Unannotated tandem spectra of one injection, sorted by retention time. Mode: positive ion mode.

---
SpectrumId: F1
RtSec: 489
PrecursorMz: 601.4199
productMz: [115.082, 117.059, 117.096, 140.073, 175.098, 175.137, 233.178, 294.112, 319.199, 325.213, 337.207, 338.210, 355.219, 389.214, 447.255, 505.301, 563.346, 599.430]
abundance: [5, 7, 11, 6, 6, 8, 7, 5, 19, 79, 100, 10, 12, 9, 13, 13, 8, 20]

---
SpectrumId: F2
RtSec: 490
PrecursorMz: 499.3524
productMz: [276.171, 461.288, 481.326, 481.374, 482.329, 483.341, 496.313, 496.359, 497.282, 497.322, 497.361]
abundance: [8, 9, 19, 10, 11, 10, 10, 10, 16, 38, 100]

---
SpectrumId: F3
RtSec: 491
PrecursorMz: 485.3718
productMz: [321.277, 322.288, 331.265, 399.324, 453.371, 482.263, 482.374, 483.267, 483.380]
abundance: [5, 2, 1, 3, 1, 7, 7, 2, 100]

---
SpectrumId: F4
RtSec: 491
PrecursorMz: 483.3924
productMz: [165.095, 194.132, 257.082, 321.277, 322.277, 331.266, 395.292, 399.327, 400.327, 451.352, 453.372, 465.350, 480.310, 480.353, 481.259, 481.366]
abundance: [5, 4, 3, 9, 2, 6, 4, 6, 3, 4, 3, 3, 6, 5, 78, 100]

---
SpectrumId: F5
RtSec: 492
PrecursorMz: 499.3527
productMz: [197.085, 497.286, 497.362]
abundance: [12, 22, 100]

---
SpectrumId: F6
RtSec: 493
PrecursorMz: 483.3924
productMz: [165.096, 187.041, 194.131, 321.278, 395.296, 451.367, 453.375, 454.379, 465.368, 466.366, 480.321, 481.260, 481.368]
abundance: [3, 6, 8, 9, 5, 4, 21, 11, 6, 4, 5, 52, 100]

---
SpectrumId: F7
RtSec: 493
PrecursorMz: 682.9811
productMz: [99.085, 103.043, 115.080, 117.096, 157.108, 157.127, 175.138, 186.127, 233.178, 313.201, 361.183, 389.254, 419.229, 477.267, 535.312, 593.353, 651.394, 656.436]
abundance: [19, 25, 19, 100, 26, 36, 91, 25, 51, 21, 27, 26, 24, 24, 25, 22, 37, 18]

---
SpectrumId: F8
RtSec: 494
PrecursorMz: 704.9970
productMz: [103.045, 115.080, 117.096, 157.109, 157.125, 175.136, 233.178, 331.211, 347.170, 389.254, 405.210, 447.298, 463.254, 521.292, 579.336, 637.380, 695.423, 701.468]
abundance: [35, 26, 100, 26, 38, 98, 53, 20, 25, 23, 36, 25, 22, 26, 26, 37, 59, 51]

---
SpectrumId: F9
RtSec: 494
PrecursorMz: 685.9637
productMz: [87.049, 99.084, 103.043, 115.080, 117.096, 157.108, 175.136, 186.128, 233.176, 361.183, 389.252, 419.228, 447.295, 477.270, 535.310, 593.351, 651.391, 656.443]
abundance: [38, 32, 59, 41, 100, 56, 83, 45, 59, 55, 67, 54, 44, 51, 66, 58, 56, 32]

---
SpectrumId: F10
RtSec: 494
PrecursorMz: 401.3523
productMz: [97.069, 107.090, 109.069, 109.106, 110.073, 121.107, 123.085, 133.105, 135.121, 147.120, 149.136, 163.117, 177.130, 271.209, 299.241, 365.323, 383.333, 384.337]
abundance: [64, 8, 100, 11, 8, 14, 19, 8, 10, 9, 11, 9, 10, 10, 23, 10, 35, 12]

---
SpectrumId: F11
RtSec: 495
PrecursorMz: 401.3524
productMz: [95.091, 97.070, 107.090, 109.070, 109.106, 110.074, 121.106, 123.085, 135.121, 147.121, 149.136, 159.121, 161.135, 163.115, 177.132, 299.239, 365.323, 383.334]
abundance: [9, 68, 9, 100, 9, 10, 9, 18, 9, 13, 8, 10, 8, 8, 8, 16, 9, 26]

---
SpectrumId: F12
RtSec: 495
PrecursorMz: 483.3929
productMz: [187.037, 321.278, 331.263, 399.322, 453.373, 480.360, 481.259, 481.365]
abundance: [6, 13, 5, 8, 28, 7, 20, 100]

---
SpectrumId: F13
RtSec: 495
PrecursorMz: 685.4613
productMz: [103.043, 117.096, 147.068, 157.106, 175.138, 186.128, 233.180, 313.200, 331.213, 361.188, 389.251, 419.227, 447.295, 477.268, 535.309, 593.354, 651.393, 656.442]
abundance: [31, 100, 20, 22, 62, 36, 45, 23, 26, 31, 28, 40, 26, 31, 28, 31, 45, 22]

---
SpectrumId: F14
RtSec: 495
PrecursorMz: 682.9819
productMz: [87.050, 99.086, 108.090, 117.096, 157.106, 175.136, 186.128, 233.179, 313.203, 331.214, 361.184, 419.230, 447.295, 477.264, 535.310, 593.355, 651.393, 679.458]
abundance: [19, 23, 20, 100, 18, 58, 23, 42, 22, 20, 18, 18, 19, 24, 24, 35, 38, 20]

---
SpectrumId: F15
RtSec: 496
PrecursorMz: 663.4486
productMz: [99.085, 103.044, 117.095, 157.108, 157.124, 175.137, 186.130, 233.179, 313.201, 375.201, 389.254, 433.241, 447.295, 491.284, 549.326, 607.371, 634.431, 634.931]
abundance: [26, 36, 100, 32, 41, 85, 31, 50, 35, 40, 47, 40, 38, 48, 44, 43, 30, 31]

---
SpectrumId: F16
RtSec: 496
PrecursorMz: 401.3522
productMz: [81.075, 95.090, 97.070, 107.090, 109.069, 109.106, 110.073, 121.106, 123.085, 133.105, 147.121, 149.136, 159.121, 161.137, 177.131, 299.240, 365.322, 383.333]
abundance: [8, 9, 63, 8, 100, 8, 7, 9, 18, 8, 8, 8, 8, 7, 8, 14, 7, 20]

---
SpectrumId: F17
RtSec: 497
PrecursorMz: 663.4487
productMz: [103.043, 115.079, 117.096, 157.108, 157.126, 175.137, 186.130, 233.177, 313.202, 331.213, 375.201, 389.252, 433.244, 447.292, 491.292, 549.326, 607.374, 634.427]
abundance: [39, 24, 100, 27, 31, 57, 21, 31, 37, 23, 24, 48, 42, 31, 34, 34, 30, 19]

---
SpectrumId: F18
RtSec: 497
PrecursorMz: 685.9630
productMz: [99.086, 103.044, 117.096, 131.074, 157.123, 175.136, 186.128, 255.163, 313.200, 331.211, 419.229, 477.269, 505.342, 593.349, 625.742, 651.398, 656.434, 684.440]
abundance: [23, 40, 99, 49, 40, 56, 23, 26, 29, 37, 28, 32, 25, 30, 23, 33, 27, 100]

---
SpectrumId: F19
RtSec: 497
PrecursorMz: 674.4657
productMz: [99.086, 103.044, 115.080, 117.095, 131.073, 157.128, 175.137, 233.177, 291.221, 361.184, 477.275, 535.309, 634.905, 651.406, 670.923, 671.423, 671.934, 672.428]
abundance: [38, 25, 46, 76, 30, 26, 60, 30, 20, 18, 20, 18, 18, 20, 60, 100, 57, 24]

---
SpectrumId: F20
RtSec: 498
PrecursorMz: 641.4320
productMz: [87.049, 99.086, 108.090, 115.080, 117.096, 131.074, 175.138, 186.128, 233.177, 389.214, 389.246, 447.260, 505.301, 581.384, 581.721, 612.416, 612.916, 621.376]
abundance: [29, 28, 35, 33, 67, 30, 100, 37, 37, 50, 33, 28, 29, 45, 47, 68, 34, 55]

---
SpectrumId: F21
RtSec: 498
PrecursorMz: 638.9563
productMz: [87.050, 99.085, 117.096, 157.108, 175.136, 233.179, 313.202, 389.218, 389.251, 447.258, 447.294, 505.297, 563.382, 612.415, 612.913, 621.381, 635.400, 635.732]
abundance: [31, 29, 100, 25, 68, 49, 37, 27, 32, 45, 32, 35, 33, 66, 40, 52, 26, 28]

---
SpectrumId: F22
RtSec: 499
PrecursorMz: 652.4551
productMz: [99.084, 103.043, 115.079, 117.096, 131.073, 133.090, 175.138, 233.179, 375.205, 447.292, 491.281, 607.363, 648.912, 649.417, 649.909, 650.075, 650.407, 650.747]
abundance: [33, 26, 50, 60, 33, 34, 100, 29, 34, 26, 39, 50, 46, 80, 50, 42, 53, 53]

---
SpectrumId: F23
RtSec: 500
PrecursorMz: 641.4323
productMz: [117.059, 117.096, 133.090, 157.127, 175.136, 186.128, 233.179, 313.194, 331.210, 389.219, 447.260, 448.264, 505.299, 563.343, 612.417, 612.925, 613.424, 621.383]
abundance: [38, 100, 25, 29, 63, 25, 28, 21, 24, 61, 75, 29, 67, 47, 66, 37, 30, 33]

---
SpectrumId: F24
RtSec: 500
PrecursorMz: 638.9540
productMz: [117.059, 117.096, 157.109, 175.137, 186.128, 233.178, 313.204, 331.213, 389.214, 389.252, 447.258, 447.296, 505.298, 612.418, 612.920, 621.382, 635.420, 635.739]
abundance: [40, 100, 32, 40, 30, 38, 26, 24, 39, 31, 32, 28, 33, 30, 28, 37, 41, 33]

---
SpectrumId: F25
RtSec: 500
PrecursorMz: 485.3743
productMz: [482.375, 483.383]
abundance: [9, 100]

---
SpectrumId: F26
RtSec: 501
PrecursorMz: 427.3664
productMz: [69.076, 81.074, 95.090, 109.104, 135.120, 137.099, 137.136, 149.100, 163.115, 165.095, 166.099, 175.114, 177.095, 187.116, 191.111, 203.110, 205.126, 219.141]
abundance: [4, 4, 6, 7, 4, 11, 5, 20, 12, 100, 18, 7, 13, 6, 16, 9, 8, 5]

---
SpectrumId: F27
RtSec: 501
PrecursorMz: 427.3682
productMz: [109.105, 135.084, 149.100, 151.080, 163.116, 165.095, 166.099, 175.116, 177.094, 189.099, 191.110, 203.111, 203.149, 205.126, 217.125, 219.142, 231.141, 233.155]
abundance: [5, 4, 13, 4, 12, 100, 11, 4, 12, 5, 16, 7, 5, 15, 4, 6, 4, 4]

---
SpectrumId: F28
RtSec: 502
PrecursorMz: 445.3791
productMz: [109.071, 135.120, 149.099, 151.081, 163.116, 165.095, 166.096, 175.114, 177.097, 189.094, 191.111, 203.109, 205.127, 217.126, 219.142, 231.140, 233.156, 427.356]
abundance: [5, 5, 9, 5, 6, 100, 7, 6, 14, 5, 10, 8, 20, 6, 10, 8, 5, 10]

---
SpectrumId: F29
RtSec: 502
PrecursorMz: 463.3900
productMz: [137.099, 149.101, 163.116, 165.095, 166.098, 175.116, 177.095, 191.111, 203.112, 203.147, 205.126, 219.142, 231.142, 233.158, 345.282, 399.324, 427.359, 428.362]
abundance: [4, 14, 11, 100, 12, 5, 12, 12, 9, 4, 18, 11, 10, 3, 4, 3, 25, 8]

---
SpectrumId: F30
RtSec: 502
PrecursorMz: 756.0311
productMz: [99.085, 103.044, 115.081, 117.096, 157.110, 157.125, 175.136, 186.127, 233.179, 313.203, 389.251, 391.193, 447.295, 565.317, 623.366, 681.403, 739.444, 752.503]
abundance: [24, 26, 25, 100, 29, 32, 81, 43, 50, 24, 31, 25, 35, 23, 26, 26, 31, 23]

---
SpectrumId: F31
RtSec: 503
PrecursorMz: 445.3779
productMz: [109.105, 135.085, 137.100, 147.122, 149.100, 163.115, 165.095, 166.097, 175.114, 177.097, 189.093, 191.110, 193.125, 203.109, 205.125, 231.145, 427.357, 443.330]
abundance: [6, 6, 7, 5, 14, 6, 100, 10, 6, 11, 6, 7, 6, 15, 18, 7, 8, 6]

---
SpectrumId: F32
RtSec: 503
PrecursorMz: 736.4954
productMz: [99.085, 103.043, 117.096, 157.108, 157.123, 175.136, 186.129, 233.179, 313.200, 347.170, 389.254, 405.215, 447.295, 463.254, 505.339, 521.292, 579.334, 695.423]
abundance: [29, 31, 100, 54, 34, 80, 34, 39, 26, 21, 45, 23, 35, 45, 30, 26, 26, 36]

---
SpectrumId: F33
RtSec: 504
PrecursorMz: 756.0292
productMz: [99.085, 103.044, 108.091, 115.078, 117.095, 157.107, 157.126, 175.136, 186.128, 233.177, 389.250, 391.195, 507.281, 681.406, 739.446, 752.006, 752.505, 753.007]
abundance: [36, 31, 22, 32, 100, 28, 39, 93, 26, 50, 36, 30, 25, 31, 47, 22, 72, 30]

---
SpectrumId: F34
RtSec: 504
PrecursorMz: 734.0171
productMz: [99.085, 103.044, 108.091, 115.080, 117.095, 157.107, 157.127, 175.137, 186.127, 233.178, 313.203, 389.253, 447.291, 463.253, 579.335, 637.381, 695.420, 730.494]
abundance: [29, 24, 37, 28, 100, 28, 32, 82, 30, 53, 27, 35, 29, 25, 25, 21, 27, 21]

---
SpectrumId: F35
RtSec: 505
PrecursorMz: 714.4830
productMz: [103.043, 117.095, 157.106, 157.126, 175.136, 186.128, 233.178, 313.201, 331.210, 361.186, 389.252, 419.227, 447.292, 477.266, 535.309, 593.354, 651.390, 709.434]
abundance: [31, 100, 31, 36, 91, 34, 55, 26, 25, 36, 44, 53, 46, 29, 31, 38, 31, 37]

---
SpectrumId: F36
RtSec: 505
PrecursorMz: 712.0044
productMz: [99.086, 103.042, 108.090, 115.080, 117.096, 147.068, 157.108, 157.126, 175.137, 186.128, 233.178, 361.185, 389.253, 419.224, 477.271, 593.349, 651.387, 709.436]
abundance: [33, 37, 23, 23, 100, 26, 26, 44, 98, 36, 36, 27, 29, 22, 22, 37, 32, 44]

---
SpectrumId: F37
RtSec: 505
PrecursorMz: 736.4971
productMz: [103.043, 117.095, 157.110, 157.125, 175.137, 186.128, 233.176, 313.205, 331.211, 389.252, 405.209, 447.295, 463.256, 505.336, 521.286, 579.335, 637.377, 695.418]
abundance: [30, 100, 24, 33, 62, 38, 35, 25, 22, 46, 27, 34, 34, 26, 25, 32, 34, 43]

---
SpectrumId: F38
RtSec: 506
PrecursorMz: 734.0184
productMz: [99.085, 103.044, 115.080, 117.095, 157.103, 157.127, 175.136, 233.179, 389.251, 447.294, 463.254, 505.335, 521.291, 579.339, 637.376, 729.984, 730.487, 730.995]
abundance: [42, 20, 21, 100, 23, 30, 84, 38, 20, 31, 21, 20, 20, 22, 27, 20, 45, 22]

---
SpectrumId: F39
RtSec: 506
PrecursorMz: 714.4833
productMz: [99.085, 103.044, 115.080, 117.096, 157.108, 157.126, 175.137, 186.128, 233.177, 361.186, 389.254, 419.226, 447.293, 477.271, 535.310, 593.350, 651.392, 709.434]
abundance: [35, 40, 28, 100, 46, 33, 84, 41, 53, 30, 53, 54, 44, 28, 39, 43, 48, 38]

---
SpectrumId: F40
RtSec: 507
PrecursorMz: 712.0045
productMz: [103.043, 108.090, 115.080, 117.095, 175.137, 205.111, 233.177, 361.187, 389.253, 419.229, 447.295, 477.268, 593.351, 651.393, 708.483, 708.789, 709.129, 709.436]
abundance: [34, 22, 31, 100, 65, 27, 40, 26, 27, 32, 30, 31, 39, 30, 28, 29, 26, 33]

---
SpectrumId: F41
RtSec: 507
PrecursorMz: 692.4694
productMz: [103.044, 108.091, 115.080, 117.095, 157.109, 175.135, 186.127, 233.178, 313.204, 331.211, 375.201, 389.254, 433.243, 447.293, 491.280, 549.330, 607.368, 665.412]
abundance: [45, 34, 33, 100, 55, 82, 39, 49, 31, 29, 47, 38, 55, 41, 51, 50, 43, 37]

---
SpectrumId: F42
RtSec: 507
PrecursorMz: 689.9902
productMz: [99.084, 103.044, 108.090, 115.080, 117.095, 157.125, 175.137, 186.126, 233.178, 375.199, 389.255, 433.242, 447.296, 491.283, 505.335, 549.319, 607.370, 665.410]
abundance: [33, 19, 21, 29, 100, 35, 75, 18, 32, 24, 31, 26, 25, 31, 19, 18, 20, 40]

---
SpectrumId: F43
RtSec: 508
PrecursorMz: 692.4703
productMz: [99.086, 103.043, 115.080, 117.095, 157.126, 175.138, 233.178, 313.200, 331.212, 371.247, 375.202, 389.253, 433.243, 447.294, 491.283, 549.325, 607.366, 665.410]
abundance: [29, 56, 28, 100, 44, 83, 30, 35, 36, 21, 49, 44, 32, 33, 33, 38, 41, 41]

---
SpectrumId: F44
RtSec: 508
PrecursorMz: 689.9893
productMz: [87.049, 103.044, 115.080, 117.096, 175.136, 233.178, 313.200, 331.214, 375.203, 389.251, 433.246, 447.299, 491.283, 549.324, 607.369, 665.408, 686.465, 686.970]
abundance: [15, 25, 21, 100, 73, 21, 18, 15, 18, 20, 19, 23, 16, 25, 19, 28, 30, 18]

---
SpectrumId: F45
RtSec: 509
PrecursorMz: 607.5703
productMz: [109.106, 123.122, 135.121, 149.136, 163.153, 177.168, 179.183, 189.167, 203.183, 205.198, 215.183, 217.199, 243.214, 257.230, 259.246, 285.261, 369.354, 370.356]
abundance: [11, 9, 11, 14, 9, 7, 8, 10, 12, 11, 7, 9, 8, 12, 8, 14, 100, 36]

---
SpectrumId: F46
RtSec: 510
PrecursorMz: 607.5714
productMz: [95.091, 109.106, 123.122, 135.121, 137.136, 149.136, 163.152, 179.183, 189.167, 203.183, 205.198, 217.198, 243.213, 257.230, 259.246, 285.260, 369.354, 370.357]
abundance: [8, 10, 8, 11, 7, 15, 9, 7, 12, 12, 11, 11, 9, 12, 8, 14, 100, 28]

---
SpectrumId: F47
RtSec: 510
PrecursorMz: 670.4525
productMz: [115.080, 117.058, 117.095, 157.107, 175.137, 186.127, 233.176, 313.197, 331.213, 389.220, 389.251, 447.267, 505.300, 505.338, 563.340, 621.388, 641.442, 641.935]
abundance: [36, 46, 100, 46, 92, 25, 31, 27, 29, 43, 36, 59, 25, 28, 33, 32, 59, 32]

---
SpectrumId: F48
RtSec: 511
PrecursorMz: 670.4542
productMz: [87.049, 99.085, 117.060, 117.095, 175.136, 186.128, 233.180, 313.205, 331.177, 389.217, 389.253, 447.262, 505.302, 563.373, 621.383, 641.440, 641.940, 642.442]
abundance: [29, 27, 29, 100, 76, 29, 37, 25, 31, 40, 51, 50, 62, 26, 39, 37, 33, 27]

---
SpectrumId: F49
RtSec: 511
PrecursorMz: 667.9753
productMz: [117.059, 117.095, 157.106, 157.126, 175.137, 233.178, 331.207, 389.224, 447.257, 447.295, 505.304, 563.344, 621.378, 641.430, 664.445, 664.764, 665.098, 665.430]
abundance: [34, 100, 21, 28, 68, 28, 21, 23, 34, 23, 34, 23, 27, 35, 21, 49, 82, 34]

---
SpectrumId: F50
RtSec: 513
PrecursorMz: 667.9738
productMz: [115.079, 117.059, 117.095, 157.108, 175.137, 233.176, 389.215, 389.253, 447.262, 505.312, 621.381, 641.440, 641.945, 664.452, 664.763, 665.103, 665.437, 665.768]
abundance: [32, 32, 50, 20, 45, 21, 27, 27, 30, 31, 22, 23, 20, 26, 78, 100, 67, 25]

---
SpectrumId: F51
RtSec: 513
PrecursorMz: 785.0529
productMz: [99.086, 103.043, 115.080, 117.095, 157.108, 157.126, 175.137, 186.127, 233.180, 313.205, 389.253, 447.296, 505.333, 565.320, 623.363, 681.403, 739.443, 781.524]
abundance: [31, 22, 36, 100, 20, 38, 75, 23, 38, 23, 28, 29, 18, 20, 21, 28, 19, 34]

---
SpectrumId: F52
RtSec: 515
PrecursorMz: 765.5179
productMz: [99.085, 117.096, 157.108, 157.126, 175.137, 186.129, 233.178, 313.205, 389.255, 405.211, 447.295, 463.254, 505.334, 521.293, 579.337, 637.378, 695.422, 753.466]
abundance: [25, 100, 25, 31, 84, 52, 42, 20, 36, 27, 37, 29, 32, 26, 26, 39, 38, 44]

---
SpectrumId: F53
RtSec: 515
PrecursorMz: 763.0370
productMz: [87.049, 99.085, 103.043, 115.080, 117.096, 157.107, 157.126, 175.138, 186.128, 233.178, 405.211, 447.297, 463.254, 521.299, 637.379, 695.420, 753.461, 759.516]
abundance: [15, 20, 24, 25, 100, 25, 28, 64, 20, 37, 27, 16, 20, 14, 21, 28, 27, 21]

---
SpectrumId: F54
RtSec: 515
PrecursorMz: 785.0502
productMz: [87.048, 99.085, 103.044, 108.091, 115.080, 117.096, 157.108, 157.125, 175.136, 186.128, 233.179, 389.253, 391.193, 447.295, 739.442, 781.027, 781.529, 782.032]
abundance: [17, 22, 21, 17, 20, 100, 36, 20, 61, 36, 29, 28, 17, 19, 19, 29, 80, 32]

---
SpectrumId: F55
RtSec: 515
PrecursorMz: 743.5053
productMz: [99.085, 103.044, 117.095, 157.107, 157.126, 175.137, 186.127, 233.177, 331.213, 389.250, 419.223, 447.296, 477.268, 505.334, 535.311, 593.351, 651.399, 709.437]
abundance: [30, 27, 100, 40, 28, 69, 39, 42, 26, 45, 24, 40, 30, 26, 25, 35, 34, 34]

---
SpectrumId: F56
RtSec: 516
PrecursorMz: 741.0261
productMz: [87.048, 99.085, 108.091, 115.080, 117.095, 157.107, 157.126, 175.136, 186.127, 233.178, 313.202, 389.253, 419.227, 447.294, 477.267, 505.338, 709.437, 737.502]
abundance: [22, 31, 28, 32, 100, 31, 33, 68, 28, 53, 25, 31, 20, 29, 22, 24, 29, 22]

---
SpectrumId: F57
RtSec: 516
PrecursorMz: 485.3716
productMz: [482.370, 483.267, 483.347]
abundance: [7, 4, 100]

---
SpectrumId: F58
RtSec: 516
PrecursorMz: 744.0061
productMz: [99.085, 103.044, 117.095, 157.107, 157.127, 175.138, 186.128, 233.177, 389.255, 419.232, 447.296, 477.269, 505.336, 535.310, 563.373, 593.351, 651.395, 709.435]
abundance: [33, 44, 94, 27, 33, 100, 41, 52, 60, 41, 51, 50, 39, 34, 30, 31, 45, 54]

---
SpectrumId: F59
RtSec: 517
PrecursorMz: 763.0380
productMz: [87.050, 103.044, 115.079, 117.096, 157.110, 157.124, 175.137, 186.129, 233.179, 313.198, 389.251, 505.335, 579.338, 637.380, 695.423, 753.462, 759.510, 760.020]
abundance: [23, 36, 23, 100, 33, 42, 79, 27, 45, 22, 23, 25, 28, 26, 24, 35, 100, 32]

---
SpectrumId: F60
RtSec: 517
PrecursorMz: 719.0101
productMz: [99.085, 103.044, 108.091, 115.080, 117.095, 157.127, 175.137, 186.129, 233.178, 313.202, 375.201, 389.251, 433.245, 447.293, 491.284, 549.323, 607.364, 665.410]
abundance: [27, 30, 19, 32, 100, 38, 79, 39, 52, 21, 31, 29, 24, 38, 36, 25, 26, 26]

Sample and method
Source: Mus musculus
Instrument: impact
Preparation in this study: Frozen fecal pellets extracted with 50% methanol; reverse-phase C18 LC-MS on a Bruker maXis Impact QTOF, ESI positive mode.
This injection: material: feces; latitude and longitude as deposited: 32.84 N, 117.26 W; infection phase: post; health: healthy; treatment: uninfected control; extract: 50% methanol; method: LC-MS C18 positive ESI, maXis Impact; time: day 21 post-infection
MassIVE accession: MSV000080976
